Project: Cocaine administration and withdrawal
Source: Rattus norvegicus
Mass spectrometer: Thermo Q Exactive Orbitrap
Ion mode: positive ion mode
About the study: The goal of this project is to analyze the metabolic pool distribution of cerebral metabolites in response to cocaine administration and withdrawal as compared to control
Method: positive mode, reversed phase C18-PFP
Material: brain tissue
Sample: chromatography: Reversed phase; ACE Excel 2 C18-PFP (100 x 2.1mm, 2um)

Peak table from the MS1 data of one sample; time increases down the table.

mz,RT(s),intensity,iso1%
598.1,283,7.0e4,-
978.0,283,6.0e4,-
601.6,283,5.9e4,-
510.1,283,5.4e4,49
600.7,283,3.4e4,-
495.6,283,3.4e4,-
762.3,283,2.9e4,-
520.4,284,1.3e5,-
521.2,284,7.2e4,-
517.5,284,6.1e4,-
607.0,284,6.1e4,-
620.1,284,5.0e4,-
511.6,284,4.3e4,-
503.3,284,3.9e4,-
772.4,284,3.8e4,-
615.5,284,3.3e4,-
501.4,284,2.8e4,-
622.5,284,9.2e4,59
617.3,284,8.9e4,-
626.1,284,8.8e4,40
535.6,284,7.4e4,-
619.1,284,7.0e4,-
408.3,284,6.7e4,-
782.2,284,6.1e4,44
316.2,284,6.0e4,-
261.1,284,5.7e4,-
270.1,284,5.0e4,-
522.3,284,4.1e4,43
507.2,284,3.8e4,-
516.0,284,3.1e4,-
508.2,284,2.7e4,-
646.9,284,1.1e5,-
628.0,284,9.1e4,-
631.4,284,8.4e4,23
242.3,284,8.0e4,-
532.2,284,7.9e4,-
634.7,284,7.7e4,41
625.8,284,7.0e4,50
524.8,284,6.8e4,-
624.6,284,6.6e4,-
